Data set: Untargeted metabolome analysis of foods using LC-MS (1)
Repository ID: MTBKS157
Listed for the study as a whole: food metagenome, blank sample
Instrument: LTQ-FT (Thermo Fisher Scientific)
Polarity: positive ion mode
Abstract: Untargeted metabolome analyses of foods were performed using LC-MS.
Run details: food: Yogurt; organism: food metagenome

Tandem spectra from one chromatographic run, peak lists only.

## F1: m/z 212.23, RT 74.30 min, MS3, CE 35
68.917, 999

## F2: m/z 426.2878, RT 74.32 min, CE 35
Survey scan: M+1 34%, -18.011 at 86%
222.979, 237 / 245.066, 243 / 282.267, 197 / 285.272, 265 / 313.254, 213 / 371.973, 296 / 380.455, 443 / 390.925, 493 / 408.330, 999 / 409.150, 803

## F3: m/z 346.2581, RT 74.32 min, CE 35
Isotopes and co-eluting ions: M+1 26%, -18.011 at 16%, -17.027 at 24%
147.062, 112 / 230.951, 144 / 275.281, 378 / 293.209, 409 / 310.273, 184 / 311.149, 182 / 315.167, 155 / 323.259, 107 / 328.086, 999 / 329.177, 641

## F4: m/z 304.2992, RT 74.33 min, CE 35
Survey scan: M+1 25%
90.911, 77 / 149.105, 11 / 203.089, 11 / 212.239, 999 / 227.184, 12 / 261.269, 19 / 262.739, 37 / 268.975, 11 / 273.128, 15 / 287.173, 28

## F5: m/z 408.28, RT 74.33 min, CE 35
172.933, 91 / 336.910, 121 / 341.211, 251 / 346.414, 90 / 355.255, 373 / 362.239, 217 / 365.064, 163 / 372.750, 250 / 390.423, 999 / 391.476, 220

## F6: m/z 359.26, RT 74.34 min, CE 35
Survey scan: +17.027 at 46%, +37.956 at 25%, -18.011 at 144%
187.133, 26 / 233.128, 39 / 243.207, 33 / 247.235, 32 / 251.258, 204 / 265.304, 27 / 313.362, 55 / 317.737, 30 / 328.024, 24 / 341.262, 999

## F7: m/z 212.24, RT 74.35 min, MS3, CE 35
71.981, 999 / 82.996, 433 / 186.705, 767

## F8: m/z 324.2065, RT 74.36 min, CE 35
212.116, 29 / 268.146, 999

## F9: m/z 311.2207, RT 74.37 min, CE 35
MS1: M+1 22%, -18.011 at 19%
143.032, 28 / 197.040, 47 / 211.032, 24 / 222.885, 27 / 233.215, 23 / 237.071, 94 / 253.197, 118 / 255.208, 132 / 275.131, 141 / 293.252, 999

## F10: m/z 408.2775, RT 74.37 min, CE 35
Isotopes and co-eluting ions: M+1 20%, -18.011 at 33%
241.087, 97 / 337.124, 197 / 339.332, 94 / 341.411, 109 / 355.138, 350 / 358.900, 139 / 372.374, 245 / 373.369, 172 / 390.298, 999 / 391.225, 384

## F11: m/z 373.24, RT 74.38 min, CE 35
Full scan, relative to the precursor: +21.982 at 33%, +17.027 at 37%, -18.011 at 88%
234.286, 48 / 255.000, 48 / 261.169, 73 / 269.256, 45 / 279.240, 111 / 281.249, 123 / 284.847, 58 / 337.296, 66 / 354.068, 62 / 355.186, 999

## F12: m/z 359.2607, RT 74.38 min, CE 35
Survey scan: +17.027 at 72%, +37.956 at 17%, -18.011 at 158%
120.999, 22 / 149.197, 20 / 187.232, 35 / 245.134, 15 / 247.292, 23 / 251.303, 145 / 253.233, 14 / 291.023, 18 / 323.304, 45 / 341.347, 999
